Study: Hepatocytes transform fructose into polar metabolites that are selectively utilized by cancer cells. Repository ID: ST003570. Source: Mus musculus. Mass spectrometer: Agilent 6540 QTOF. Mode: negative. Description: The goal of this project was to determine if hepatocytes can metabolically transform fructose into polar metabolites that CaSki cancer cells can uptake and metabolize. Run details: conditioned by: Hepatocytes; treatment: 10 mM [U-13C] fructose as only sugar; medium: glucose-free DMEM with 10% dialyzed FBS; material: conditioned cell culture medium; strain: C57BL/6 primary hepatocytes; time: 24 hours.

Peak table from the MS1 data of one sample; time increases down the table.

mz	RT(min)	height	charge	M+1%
342.830	9.50	8.7e2	-	-
132.032	9.52	2.1e3	-	-
117.050	9.52	1.9e3	-	-
236.868	9.52	1.4e3	-	-
256.239	9.52	8.1e2	-	-
104.003	9.52	7.6e2	-	-
150.998	9.54	1.2e3	-	-
160.064	9.55	1.8e3	-	-
200.905	9.55	1.1e3	-	-
338.912	9.55	9.0e2	-	-
214.835	9.55	8.5e2	-	-
338.975	9.55	7.0e2	-	-
490.966	9.57	1.3e3	-	-
200.947	9.57	1.1e3	-	-
494.969	9.59	9.3e2	-	-
154.166	9.59	9.2e2	-	-
167.065	9.59	8.0e2	-	-
241.001	9.59	8.0e2	-	-
488.971	9.59	7.4e2	-	-
132.870	9.59	6.8e2	-	-
296.041	9.60	2.8e3	-	-
135.045	9.60	1.2e3	-	-
178.844	9.60	1.1e3	-	-
130.024	9.60	9.3e2	-	-
176.845	9.60	7.8e2	-	-
129.021	9.62	2.2e3	-	-
166.960	9.62	1.0e3	-	-
161.047	9.64	2.2e3	-	-
324.980	9.64	2.2e3	-	-
131.035	9.64	8.2e2	-	-
221.056	9.64	7.5e2	-	-
237.127	9.64	7.3e2	-	-
140.984	9.65	1.4e3	-	-
113.043	9.65	1.2e3	-	-
494.974	9.65	8.2e2	-	-
200.943	9.65	7.5e2	-	-
192.025	9.67	1.8e3	-	-
290.122	9.67	1.7e3	-	-
284.102	9.67	1.5e3	-	-
182.989	9.67	1.0e3	-	-
